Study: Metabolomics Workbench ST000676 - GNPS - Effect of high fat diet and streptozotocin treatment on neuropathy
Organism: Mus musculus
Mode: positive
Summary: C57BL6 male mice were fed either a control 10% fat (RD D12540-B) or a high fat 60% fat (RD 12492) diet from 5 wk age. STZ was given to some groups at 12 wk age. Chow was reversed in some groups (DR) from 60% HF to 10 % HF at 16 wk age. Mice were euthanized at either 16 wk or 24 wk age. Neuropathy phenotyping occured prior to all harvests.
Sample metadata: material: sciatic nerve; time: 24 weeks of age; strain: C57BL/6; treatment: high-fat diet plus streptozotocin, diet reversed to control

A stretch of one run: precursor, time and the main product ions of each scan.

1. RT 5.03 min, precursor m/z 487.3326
mz,intensity
431.2693,31
427.3633,4
417.1599,100
375.2381,3
375.2093,42
361.1093,11
361.0976,3
319.1492,12
305.0468,3
305.0344,3
263.0949,4
263.0755,2
210.9888,4
165.0320,7
147.1179,6
147.0164,9
97.0790,4
97.0749,5

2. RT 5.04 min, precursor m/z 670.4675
mz,intensity
670.4719,100
653.5134,2
653.4463,69
652.5226,1
625.4251,3
625.4017,1
533.3476,2
519.3692,40
501.3578,19
385.2953,30
367.2849,3
311.2744,2
239.2389,8
135.0832,2
119.0850,11

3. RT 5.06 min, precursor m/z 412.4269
mz,intensity
412.4263,100
395.3970,39
395.3533,5
377.3723,1
367.3864,2
354.3842,1
353.3659,6
341.3476,2
338.3410,6
324.3284,2
245.2193,2
153.0932,1
151.0706,1
109.1067,2
97.1037,3
81.0719,1
59.0617,20

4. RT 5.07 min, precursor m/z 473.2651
mz,intensity
473.2634,100
456.4314,1
456.3967,6
417.2880,3
417.2093,2
417.1883,7
417.1563,22
415.2829,3
414.2747,5
413.2618,41
361.1543,2
361.1007,2
301.1386,1
147.0180,4
83.0515,2
59.0610,13

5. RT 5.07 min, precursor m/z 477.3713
mz,intensity
460.3673,4
417.1637,100
399.3541,3
361.0974,32
343.0814,3
335.1824,38
305.0448,13
297.1255,3
279.1133,22
271.2053,20
243.1824,11
238.1868,4
229.0003,3
223.0462,9
215.1416,8
193.0516,4
159.0825,5
59.0612,27

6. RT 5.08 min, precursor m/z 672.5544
mz,intensity
672.5566,81
655.4556,100
654.4338,7
521.3734,41
520.3680,16
503.3692,16
502.3492,10
501.3672,9
432.3170,11
432.3028,7
393.3037,5
387.3017,26
386.2965,15
385.3051,5
325.2684,5
240.2405,7
239.2418,8
119.0832,9

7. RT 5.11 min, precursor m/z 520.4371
mz,intensity
520.4394,100
503.4019,2
503.3575,2
503.3330,6
503.3048,6
503.2404,3
502.3590,6
485.3112,2
447.2739,4
443.2726,2
386.2906,3
385.3009,2
377.0952,3
130.1597,3
111.0508,3
102.1294,6
88.1130,42
88.0778,2

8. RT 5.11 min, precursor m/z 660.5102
mz,intensity
660.5163,100
643.5806,2
643.4256,10
625.4879,3
519.4293,2
331.2869,2
184.0729,97
125.0004,2

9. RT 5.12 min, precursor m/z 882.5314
mz,intensity
882.5272,100
697.5217,73

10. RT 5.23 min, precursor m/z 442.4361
mz,intensity
442.4401,100
425.3977,11
425.3472,6
425.3029,7
407.4136,9
407.3829,5
407.2854,7
397.3024,5
384.3159,4
384.2952,2
301.1483,11
141.0851,2
129.0530,4
102.1250,4
88.1144,3
59.0624,56

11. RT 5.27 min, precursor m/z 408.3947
mz,intensity
408.3959,56
391.3705,8
391.2852,48
334.3005,3
279.1599,7
261.1510,3
167.0333,12
149.0226,100
121.0277,2
113.1326,2

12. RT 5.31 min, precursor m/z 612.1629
mz,intensity
612.1646,100
595.3495,8
595.1381,28
593.4457,4
505.0779,4
487.0464,7
373.0845,8
371.0981,5
355.0709,76
299.0782,4
299.0587,8
297.0834,51
281.0504,61
266.9975,7
265.0132,3
223.0626,18
207.0304,10
184.0727,5

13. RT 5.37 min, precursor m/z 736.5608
mz,intensity
736.5506,50
678.5096,100
184.0718,16

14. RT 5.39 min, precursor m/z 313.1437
mz,intensity
313.1472,56
296.2230,3
281.2404,4
278.2306,3
271.2928,2
239.0762,5
229.1729,2
212.1136,5
205.0852,22
170.1155,3
170.0400,3
149.0216,100
121.0239,5
97.1006,2
91.0543,71
85.0994,4
65.0429,5
57.0779,3

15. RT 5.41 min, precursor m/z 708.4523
mz,intensity
706.2043,5
706.1218,5
691.3531,7
649.5043,35
649.4631,7
621.3453,54
525.5193,9
524.4944,9
430.2516,17
259.2173,7
184.0749,9
88.1114,100

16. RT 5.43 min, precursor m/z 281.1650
mz,intensity
281.1642,24
207.0909,24
206.0910,9
205.0838,4
151.0277,100
150.0259,90
149.0224,59
123.0356,3
122.0329,3
121.0273,3

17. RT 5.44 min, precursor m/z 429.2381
mz,intensity
429.2402,100
412.3911,7
401.3376,17
387.3550,8
383.3299,14
373.3066,6
289.2217,6
275.1986,7
219.1400,11
205.1220,13
191.1050,8
177.0931,11
175.1114,8
173.1338,5
165.0901,91
163.1117,18
149.0930,8
137.0930,7

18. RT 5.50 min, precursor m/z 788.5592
mz,intensity
603.5303,100
602.5227,16
601.5187,10
184.0716,8

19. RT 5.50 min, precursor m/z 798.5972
mz,intensity
739.4808,12
738.4766,4
711.4316,7
711.4062,3
615.5040,5
613.5423,5
613.5076,7
457.1974,3
408.2936,3
391.3296,2
391.2846,100
279.1590,8
261.1488,5
184.0724,2
167.0304,6
149.0227,11
113.1296,2

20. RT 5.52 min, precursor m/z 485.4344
mz,intensity
485.4323,100
468.3890,2
468.3615,2
467.4554,3
467.3388,1
467.2821,5
450.4383,1
435.3997,1
426.3761,1
383.1173,2
97.1006,1
59.0615,23

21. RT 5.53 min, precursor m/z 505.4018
mz,intensity
505.4034,100
503.8240,2
503.7971,3
488.3671,1
487.4443,1
445.4125,3
59.0911,1
59.0628,23

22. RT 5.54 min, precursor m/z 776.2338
mz,intensity
776.2345,100
741.2355,6
741.1710,14
717.4504,6
661.6182,5
593.4495,16
591.5326,10
590.5403,7
519.1463,5
445.1194,15
429.0900,12
371.1027,30
355.0710,28
341.0207,6
281.0492,12
267.0044,5
223.0623,5
184.0723,16

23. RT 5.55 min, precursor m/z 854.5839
mz,intensity
854.5780,100
837.5815,2
837.5319,2
801.5583,1
767.4948,2
767.4536,7
577.5212,14
495.4526,1
463.2243,1
447.3337,1
391.2882,1
391.2657,1
184.0721,1
71.0614,4

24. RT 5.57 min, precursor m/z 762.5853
mz,intensity
762.5883,100
704.5240,87
621.4841,16
577.5150,13
185.0756,2
184.0726,20

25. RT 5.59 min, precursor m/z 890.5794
mz,intensity
890.5766,45
873.5585,32
873.4836,2
828.4954,12
808.5244,9
613.5266,100
612.5508,6
611.5501,5
610.3246,12
327.2927,3

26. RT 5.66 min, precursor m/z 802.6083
mz,intensity
799.9960,4
785.5322,49
729.4695,10
673.4058,2
220.1772,67
219.1741,100
203.1431,5

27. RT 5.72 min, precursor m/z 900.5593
mz,intensity
900.5545,100
897.6868,1
841.4781,12
717.4824,12
695.5041,1
603.5339,1
601.5199,3
531.2208,1

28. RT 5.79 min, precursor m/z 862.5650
mz,intensity
862.5676,100
844.6172,3
804.5557,38
782.6307,2
764.6292,3
677.5517,73
553.3516,2
520.5109,2
339.2903,3
184.0735,3

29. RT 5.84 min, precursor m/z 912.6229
mz,intensity
854.5723,47
727.5678,100
184.0713,3

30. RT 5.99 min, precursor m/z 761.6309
mz,intensity
703.5775,100
620.5326,21
604.5409,4
576.5070,24
575.5090,2
185.0763,7
184.0730,64

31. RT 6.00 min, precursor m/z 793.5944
mz,intensity
791.0378,2
776.5579,9
759.5375,3
652.5375,100
651.5273,8
635.4155,2
617.4036,4
608.5558,27
607.5497,11
606.5480,18
605.5416,4
604.5386,63
603.5330,12
577.5189,13
494.3947,6
493.3902,2
311.2377,2
184.0727,18

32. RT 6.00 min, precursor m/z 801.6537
mz,intensity
801.6611,19
784.5292,17
783.6522,9
728.4600,3
621.6044,3
616.5391,8
604.5341,2
603.5353,3
219.1738,100
184.0724,5

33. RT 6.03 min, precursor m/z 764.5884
mz,intensity
762.0822,2
706.5388,9
623.5026,100
579.5280,8
337.2733,17
330.2790,2
184.0722,3

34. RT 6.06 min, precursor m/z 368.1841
mz,intensity
368.1876,100
259.2414,8

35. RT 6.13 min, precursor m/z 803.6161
mz,intensity
803.6261,100
786.5547,2
786.5056,2
768.5707,1
745.6049,1
745.5632,5
745.5156,2
744.5511,2
688.6617,1
648.4913,1
618.5977,1
618.5580,10
604.5422,11
603.5344,3
413.2672,32
220.1802,4
219.1723,4
184.0743,13

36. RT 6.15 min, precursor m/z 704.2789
mz,intensity
686.5681,5
282.2773,5
185.0759,12
184.0725,100

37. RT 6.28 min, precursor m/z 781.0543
mz,intensity
781.0504,64
769.4997,8
769.4630,7
755.5386,84
754.5382,92
734.5609,10
733.5935,15
733.5551,70
732.5560,100
722.4893,8
721.4924,12
696.4610,10
646.4958,8
645.4851,15
597.4852,21
549.4847,7
184.0730,56
146.9813,7

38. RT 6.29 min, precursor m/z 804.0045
mz,intensity
786.5652,11
785.6017,9
784.6002,7
784.5532,10
783.5895,11
783.5564,22
782.5753,13
782.5477,8
758.5519,6
745.4804,49
688.6312,10
641.6305,7
623.5685,8
621.4883,42
618.5559,89
617.5620,7
604.5312,19
184.0715,100

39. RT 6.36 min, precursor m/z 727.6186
mz,intensity
709.5837,100
565.5389,6
547.5304,39
546.5215,8
529.5186,11
528.5203,2
263.2567,13
262.2532,19

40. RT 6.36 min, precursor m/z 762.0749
mz,intensity
760.1885,2
759.1553,5
758.5753,7
582.5632,2
582.5519,2
577.5158,13
187.0816,3
186.0771,19
185.0759,29
184.0727,100
124.9995,3

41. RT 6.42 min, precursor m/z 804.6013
mz,intensity
801.9907,5
746.5753,9
745.4754,94
689.6498,4
649.5167,8
621.4826,90
619.5594,9
605.5485,100
599.5037,7
184.0729,28

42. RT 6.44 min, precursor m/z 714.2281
mz,intensity
696.5771,100
599.5035,5
599.4747,3
573.5068,5
573.4806,8
552.5386,9
534.5248,40
522.5239,3
518.5323,4
516.5103,11
282.2816,3
264.2687,35
252.2667,2
250.2532,4

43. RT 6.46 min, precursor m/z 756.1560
mz,intensity
753.5891,6
738.5897,100
724.5027,3
696.4622,5
614.5320,3
601.4954,3
576.5382,32
575.5048,17
573.4755,6
572.4659,3
558.5567,3
558.5256,20
546.5337,3
546.5128,3
314.3012,3
262.2510,15
185.0756,3
184.0726,76

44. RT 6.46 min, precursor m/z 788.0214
mz,intensity
603.5346,100
186.0773,3
185.0760,5
184.0728,23

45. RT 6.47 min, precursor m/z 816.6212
mz,intensity
758.5722,69
675.5365,43
631.5670,100
389.3028,3
184.0728,8

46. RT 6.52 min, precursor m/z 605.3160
mz,intensity
605.3164,100
603.3843,1
575.3041,34
459.3099,1
441.3018,1
403.2373,1
347.1772,1
265.2538,1
117.0098,5

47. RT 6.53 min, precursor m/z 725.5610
mz,intensity
707.5194,10
584.5124,100
583.5058,9
463.3008,7
462.2972,7
461.2856,4
391.2797,6
390.2813,7
389.2636,19
388.2615,19
387.2488,44
386.2456,46
340.2925,90
339.2894,89
338.2774,34
337.2726,34
336.2618,12
335.2565,11

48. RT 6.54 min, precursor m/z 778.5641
mz,intensity
778.5739,100
760.6081,18
720.5570,8
637.5184,32
616.5665,1
605.5499,3
603.5229,1
598.5555,7
593.5579,1
593.5310,1
580.5446,2
579.5422,1
262.2527,4
184.0728,11

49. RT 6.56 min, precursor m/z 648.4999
mz,intensity
648.4976,100
630.6337,4
630.6234,12
612.6107,2
507.4815,22
481.3650,4
438.3077,2
408.2609,4
392.2853,4
364.2608,23
322.3167,1
322.3056,2
294.3201,3
285.2409,42
282.2739,2
279.2582,1
266.2909,3
257.2096,6

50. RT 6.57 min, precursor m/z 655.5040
mz,intensity
637.5023,36
525.4446,100
448.4186,10
406.4097,3
149.0718,4

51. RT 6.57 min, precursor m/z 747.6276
mz,intensity
745.1854,10
729.5978,10
606.5524,4
585.5652,2
568.5024,14
567.5080,3
550.4918,36
549.4883,9
340.2917,4
339.2910,4
314.2771,9
313.2748,11
312.2629,7
311.2581,9
285.2430,4
185.0755,30
184.0728,100
124.9992,4

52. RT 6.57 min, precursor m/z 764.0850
mz,intensity
762.1558,5
758.5966,8
747.5709,19
746.6045,21
746.5685,7
728.6000,15
721.4778,24
706.5423,9
623.5090,100
601.5132,14
584.5573,11
579.5380,17
578.5281,19
566.5580,10
548.5088,7
388.2914,9
184.0722,75
164.0093,7

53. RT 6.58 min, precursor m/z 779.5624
mz,intensity
779.5574,100
761.6040,16
721.5613,7
638.5230,47
637.5217,3
625.5287,2
625.4957,1
606.5480,2
599.5621,6
581.5421,2
580.5347,1
264.2702,1
262.2532,1
185.0796,1
184.0735,6

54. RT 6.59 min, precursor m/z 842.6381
mz,intensity
784.5875,100
701.5499,4
657.5823,59
184.0723,10

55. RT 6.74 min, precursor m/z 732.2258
mz,intensity
714.6106,2
713.5878,2
591.5219,5
590.5164,4
185.0738,7
184.0726,100

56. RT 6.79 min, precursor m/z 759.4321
mz,intensity
757.2103,2
756.5578,5
741.6015,2
735.5687,3
734.5779,2
727.5618,6
605.5372,4
480.3024,2
340.2919,4
339.2914,5
186.0786,4
185.0770,16
184.0724,100

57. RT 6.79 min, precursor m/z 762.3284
mz,intensity
760.1604,5
186.0775,13
185.0760,36
184.0730,100
124.9997,6
86.0973,2

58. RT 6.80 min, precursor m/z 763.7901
mz,intensity
761.1567,9
187.0800,7
186.0773,41
185.0760,53
184.0731,100
124.9996,3

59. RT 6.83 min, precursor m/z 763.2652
mz,intensity
761.1577,3
186.0769,21
185.0755,36
184.0727,100
124.9994,4

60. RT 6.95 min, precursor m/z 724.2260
mz,intensity
583.5286,8
583.5052,38
582.5206,7
580.5314,7
577.5192,100
484.2841,6
386.2527,8
364.2635,50
364.2376,4
361.3013,4
361.2721,79
339.3011,11
339.2800,13
337.2808,11
335.2641,4
292.2872,3
203.1873,6
119.0835,4
